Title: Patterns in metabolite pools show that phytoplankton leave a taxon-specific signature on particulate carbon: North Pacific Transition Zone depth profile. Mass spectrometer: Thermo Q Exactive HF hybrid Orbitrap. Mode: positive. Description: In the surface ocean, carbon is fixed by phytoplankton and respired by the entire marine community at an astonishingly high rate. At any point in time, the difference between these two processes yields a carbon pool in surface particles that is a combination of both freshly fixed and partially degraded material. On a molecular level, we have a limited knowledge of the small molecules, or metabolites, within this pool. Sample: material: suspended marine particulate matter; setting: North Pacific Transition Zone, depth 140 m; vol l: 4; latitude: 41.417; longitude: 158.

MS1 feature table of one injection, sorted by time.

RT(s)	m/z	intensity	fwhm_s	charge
785	274.274	4.6e4	8	-
785	179.093	4.1e4	9	-
785	228.123	4.0e4	60	-
785	223.096	3.4e4	9	-
786	353.981	7.8e4	171	-
786	123.112	3.8e4	8	-
786	88.051	3.4e4	13	-
787	544.939	1.1e5	125	1
787	124.004	3.9e4	30	-
788	163.075	5.0e4	35	-
788	217.107	4.3e4	16	-
788	60.081	3.8e4	20	-
788	154.005	3.6e4	6	-
789	76.076	3.5e4	34	-
790	227.536	4.8e4	6	-
791	115.060	9.4e4	5	-
791	150.051	5.4e4	113	-
792	97.001	4.0e4	12	-
792	115.095	3.8e4	30	-
792	208.074	4.7e4	20	-
793	144.004	4.7e4	33	-
794	223.057	6.2e4	6	-
794	351.018	5.1e4	41	-
795	267.061	1.3e5	8	1
795	180.070	5.7e4	5	-
795	108.057	3.5e4	6	-
795	325.052	3.4e4	4	-
796	165.008	8.2e4	104	-
796	311.051	7.4e4	7	-
796	186.055	5.8e4	10	-
796	116.059	3.8e4	15	-
796	162.103	3.5e4	34	-
796	127.061	3.4e4	13	-
797	312.040	2.3e5	108	-
797	104.107	7.8e4	30	-
797	142.071	5.6e4	108	-
797	456.884	3.8e4	35	-
797	167.154	3.5e4	15	-
798	92.037	2.0e5	174	-
798	137.056	3.7e4	8	-
799	394.007	1.5e5	205	-
799	100.112	8.0e4	82	-
799	233.980	7.1e4	12	-
799	410.971	4.1e4	22	-
799	731.852	3.7e4	30	-
800	115.060	9.4e4	7	-
800	124.076	4.5e4	146	-
800	130.123	4.1e4	11	-
800	501.949	4.1e4	6	-
800	119.084	3.4e4	48	-
800	161.096	3.3e4	19	-
800	496.917	3.3e4	27	-
801	128.071	3.4e4	28	-
801	284.988	1.0e5	173	-
801	733.852	4.7e4	36	-
801	98.060	3.6e4	16	-
801	603.893	3.4e4	7	-
801	122.940	3.3e4	11	-
802	152.047	6.9e4	192	-
802	232.119	3.3e4	25	-
803	166.082	1.1e5	65	-
803	280.002	7.0e4	172	-
803	160.012	5.7e4	24	-
803	145.001	4.3e4	10	-
803	120.091	4.0e4	30	-
803	109.101	3.6e4	68	-
803	145.076	3.5e4	26	-
803	277.199	3.4e4	13	-
803	396.037	3.2e4	6	-
804	124.004	4.6e4	77	-
804	198.124	3.4e4	22	-
805	115.060	1.1e5	9	-
805	105.954	9.2e4	29	-
805	352.014	5.2e4	10	-
805	142.097	4.6e4	44	-
805	160.018	3.4e4	13	-
806	582.920	4.9e4	46	-
806	216.085	4.9e4	41	-
806	135.102	4.2e4	48	-
806	195.088	4.1e4	29	-
806	190.108	3.3e4	10	-
807	173.031	1.8e5	8	-
807	140.025	6.5e4	180	-
809	143.011	8.2e4	153	-
809	277.053	7.2e4	7	-
810	63.058	4.7e4	49	-
810	710.878	4.7e4	19	-
810	99.980	3.2e4	31	-
810	208.039	4.5e4	92	-
810	180.113	3.9e4	28	-
811	167.061	1.0e5	183	-
811	142.048	5.2e4	22	-
811	65.012	4.3e4	131	-
811	225.038	3.5e4	8	-
812	528.353	3.4e4	16	-
813	143.067	1.3e5	108	-
813	115.059	1.3e5	23	-
813	217.107	5.3e4	78	-
813	501.949	3.5e4	10	-
814	178.098	3.5e4	11	-
814	223.021	3.3e4	31	-
816	327.001	4.1e4	35	-
816	238.988	3.9e4	50	-
816	176.025	3.5e4	7	-
817	221.023	9.9e4	84	-
817	115.095	5.0e4	42	-
817	137.056	4.1e4	31	-
817	119.084	3.4e4	11	-
817	107.061	3.4e4	13	-
817	158.027	3.3e4	9	-
817	731.852	3.3e4	25	-
818	711.881	3.9e4	5	-
818	177.054	3.5e4	29	-
818	72.045	3.4e4	19	-
819	223.052	4.4e4	57	-
819	458.971	3.3e4	40	-
819	202.040	1.2e5	201	-
819	501.949	4.8e4	27	-
819	86.097	3.9e4	31	-
820	315.999	1.3e5	204	-
821	648.884	5.7e4	11	-
821	134.071	3.8e4	51	-
821	157.097	3.6e4	53	-
821	60.081	3.6e4	24	-
821	91.095	3.3e4	26	-
822	115.059	1.2e5	13	-
822	111.039	3.8e4	23	-
822	83.018	3.5e4	35	-
823	183.073	8.2e4	41	-
823	122.939	3.6e4	10	-
823	88.051	3.5e4	58	-
823	222.024	3.3e4	15	-
824	240.998	1.1e5	83	-
824	167.013	1.0e5	182	-
824	182.077	8.4e4	29	-
824	82.053	3.7e4	67	-
825	115.060	9.2e4	8	-
825	183.994	5.4e4	14	-
825	162.103	3.9e4	11	-
826	115.059	1.4e5	13	-
826	164.611	5.6e4	13	-
826	239.985	4.7e4	77	-
826	352.014	4.4e4	25	-
827	60.056	4.6e4	52	-
827	214.974	3.6e4	7	-
828	199.180	4.1e4	64	-
829	116.118	1.3e5	42	-
829	227.534	5.2e4	26	-
829	167.006	4.0e4	64	-
829	190.050	3.9e4	12	-
830	125.020	8.5e4	65	-
830	266.223	5.5e4	18	-
830	100.040	3.9e4	45	-
830	126.091	3.4e4	22	-
831	627.910	4.9e4	12	-
831	167.081	3.3e4	9	-
831	289.984	3.3e4	23	-
832	237.987	9.8e4	172	-
833	191.093	5.7e4	13	-
833	128.071	4.0e4	30	-
833	276.093	3.4e4	33	-
834	135.076	6.7e4	9	-
834	170.117	4.0e4	28	-
834	144.004	3.3e4	26	-
835	115.059	1.3e5	9	-
835	163.133	4.8e4	51	-
835	158.154	4.5e4	46	-
835	227.536	4.1e4	16	-
835	95.086	3.8e4	45	-
835	157.074	3.6e4	23	-
836	91.030	4.2e4	20	-
836	156.138	3.7e4	24	-
836	326.925	3.5e4	50	-
837	85.077	4.5e4	12	-
837	289.000	4.2e4	77	-
837	650.883	4.1e4	46	-
837	193.062	1.2e5	23	-
837	456.884	4.0e4	12	-
837	353.207	3.5e4	25	-
838	223.986	4.9e4	59	-
838	122.060	4.4e4	81	-
838	195.121	4.4e4	29	-
838	130.097	4.3e4	10	-
838	441.992	4.2e4	14	-
838	126.074	4.0e4	68	-
838	95.049	3.4e4	16	-
839	60.081	4.5e4	45	-
839	651.880	3.6e4	7	-
841	115.123	5.1e4	59	-
841	396.037	4.4e4	32	-
842	318.112	8.7e4	36	-
842	365.207	6.3e4	45	-
842	155.107	3.4e4	13	-
843	231.983	2.0e5	181	-
843	185.095	4.2e4	54	-
843	241.024	4.1e4	7	-
843	154.005	3.8e4	43	-
843	157.979	3.7e4	16	-
843	137.056	3.5e4	30	-
843	243.206	3.2e4	9	-
844	352.980	1.5e5	204	-
844	356.937	5.5e4	13	-
844	206.077	3.8e4	27	-
845	713.879	3.6e4	18	-
846	117.102	2.3e5	5	-
846	168.113	2.3e5	5	-
846	125.107	2.1e5	197	-
846	166.097	2.0e5	47	-
846	138.103	2.0e5	4	-
846	136.087	1.9e5	6	-
846	165.113	1.9e5	220	-
846	150.103	1.6e5	4	-
846	152.082	1.6e5	11	-
846	167.093	1.6e5	4	-
846	143.082	1.6e5	8	-
846	139.087	1.4e5	4	-
846	151.098	1.4e5	4	-
846	114.066	1.1e5	3	-
846	85.077	1.1e5	5	-
846	123.092	1.0e5	10	-
846	140.118	1.0e5	6	-
846	139.123	1.0e5	5	-
846	127.050	1.0e5	4	-
846	157.097	9.9e4	6	-
846	141.102	9.8e4	8	-
846	181.108	9.7e4	5	-
846	153.077	9.7e4	4	-
846	112.076	9.6e4	5	-
846	86.097	9.4e4	5	-
846	163.098	8.8e4	9	-
846	112.051	8.0e4	49	-
846	180.113	8.0e4	5	-
846	198.124	7.7e4	5	-
846	153.102	7.3e4	11	-
846	228.069	7.2e4	26	-
846	105.066	6.7e4	36	-
846	127.061	6.7e4	8	-
846	96.056	6.4e4	12	-
846	140.056	6.2e4	29	-
846	85.040	6.1e4	14	-
846	147.113	5.9e4	11	-
846	134.071	5.7e4	27	-
846	179.093	5.4e4	6	-
846	399.969	5.2e4	28	-
846	191.093	4.8e4	5	-
846	210.087	4.8e4	29	-
846	123.393	4.8e4	83	-
846	120.102	4.6e4	14	-
846	137.082	4.5e4	16	-
846	108.081	4.3e4	5	-
846	107.061	3.7e4	19	-
846	333.026	3.5e4	13	-
846	162.103	3.4e4	29	-
847	134.117	4.2e4	42	-
847	190.108	3.5e4	13	-
848	214.974	3.6e4	6	-
849	126.035	7.0e4	26	-
849	170.118	3.4e4	5	-
849	353.207	3.3e4	7	-
849	733.853	3.3e4	15	-
849	582.920	3.2e4	9	-
850	540.211	6.7e4	35	-
850	227.535	4.6e4	5	-
850	76.076	4.1e4	32	-
850	333.081	4.1e4	12	-
850	352.014	3.6e4	28	-
851	142.002	9.5e4	60	-
851	167.050	6.6e4	28	-
851	119.083	3.8e4	45	-
851	158.027	3.6e4	24	-
853	279.159	5.1e4	44	-
853	201.044	4.6e4	67	-
853	242.987	3.8e4	12	-
853	286.976	3.6e4	8	-
853	155.107	3.4e4	11	-
853	353.055	3.2e4	9	-
854	142.048	5.4e4	15	-
854	222.149	3.7e4	24	-
854	410.970	3.6e4	48	-
855	186.160	6.3e4	29	-
855	208.074	4.9e4	17	-
855	85.051	4.2e4	107	-
855	130.098	4.0e4	21	-
855	326.925	3.4e4	7	-
855	158.015	1.6e5	203	-
855	194.887	4.8e4	32	-
855	195.088	4.8e4	37	-
856	84.012	1.9e5	206	-
856	401.247	3.8e4	28	-
856	256.264	3.8e4	9	-
856	157.170	3.3e4	11	-
857	167.154	4.7e4	23	-
857	190.050	3.9e4	29	-
857	178.097	3.6e4	31	-
857	195.122	3.6e4	16	-
857	130.123	3.4e4	30	-
857	603.893	3.2e4	5	-
858	199.006	1.4e5	182	-
858	232.119	4.1e4	4	-
858	221.897	4.1e4	46	-
858	95.049	3.7e4	11	-
858	150.051	3.6e4	20	-
858	144.102	3.3e4	15	-
859	102.022	7.2e4	50	-
859	203.150	3.5e4	14	-
860	75.056	1.3e5	82	-
860	99.041	4.2e4	72	-
860	238.988	3.9e4	20	-
860	190.108	3.3e4	9	-
861	83.015	1.6e5	87	-
861	118.035	6.9e4	46	-
861	504.913	3.7e4	14	-
861	206.077	3.6e4	5	-
862	155.982	1.9e5	173	-
862	115.060	9.7e4	10	-
862	289.984	5.2e4	13	-
862	455.962	4.8e4	13	-
862	710.880	4.6e4	44	-
862	650.883	3.9e4	19	-
862	351.018	3.8e4	13	-
862	327.001	3.3e4	11	-
863	142.048	5.2e4	12	-
864	267.976	4.4e4	51	-
864	147.113	3.8e4	13	-
864	120.091	4.3e4	32	-
864	270.279	3.9e4	32	-
864	143.030	3.8e4	11	-
865	328.978	1.0e5	140	-
865	184.037	5.4e4	5	-
865	223.052	4.6e4	8	-
865	88.051	3.9e4	6	-
865	208.039	3.4e4	14	-
865	401.247	3.4e4	8	-
866	157.028	8.2e4	75	-
866	232.984	4.9e4	8	-
866	86.097	4.2e4	14	-
866	187.127	4.0e4	18	-
867	139.028	4.8e4	8	-
867	168.050	3.7e4	29	-
869	115.059	1.3e5	19	-
869	213.094	4.9e4	7	-
869	191.093	4.0e4	10	-
869	189.113	3.5e4	9	-
870	185.095	4.6e4	19	-
870	112.076	3.8e4	6	-
870	167.007	3.5e4	12	-
870	121.966	3.4e4	8	-
872	224.979	2.2e5	4	-
872	468.904	1.2e5	4	-
873	222.112	1.8e5	652	-
873	244.974	9.8e4	4	-
873	312.910	7.2e4	52	-
873	400.912	6.5e4	7	-
873	223.023	6.3e4	6	-
873	247.019	6.5e4	12	-
874	130.159	2.3e5	9	-
874	190.957	1.8e5	52	-
874	252.977	1.6e5	39	-
874	600.889	6.4e4	47	-
874	322.847	4.7e4	22	-
875	295.976	2.2e5	28	-
875	134.027	1.9e5	26	-
875	369.955	1.9e5	27	-
875	650.500	1.9e5	11	1
875	102.034	1.5e5	72	-
875	817.947	1.2e5	13	-
875	483.899	1.1e5	27	-
875	437.928	1.0e5	48	-
875	816.948	9.5e4	19	-
875	367.971	8.5e4	11	-
875	261.997	8.1e4	16	-
875	458.882	7.6e4	33	-
875	74.531	5.6e4	56	-
875	266.007	5.0e4	4	-
876	880.488	2.3e5	11	1
876	628.886	2.2e5	28	-
876	690.970	1.5e5	11	-
876	678.887	1.4e5	19	-
876	577.973	1.4e5	21	-
876	724.856	1.2e5	28	1
876	515.890	1.2e5	21	-
876	759.452	1.1e5	10	1
876	551.873	1.1e5	29	-
876	294.991	9.7e4	34	-
876	456.884	9.6e4	38	-
876	657.829	8.7e4	44	-
876	680.884	8.4e4	18	-
876	717.882	8.2e4	25	-
876	713.888	8.0e4	21	-
876	644.458	7.2e4	7	-
876	712.952	6.7e4	27	-
876	716.834	5.8e4	24	-
876	665.838	5.3e4	18	-
877	134.025	2.0e5	27	-
877	875.444	1.6e5	12	1
877	874.446	1.3e5	6	-
877	798.823	1.3e5	25	-
877	262.034	9.5e4	47	-
877	765.993	7.8e4	11	-
877	701.955	7.8e4	13	-
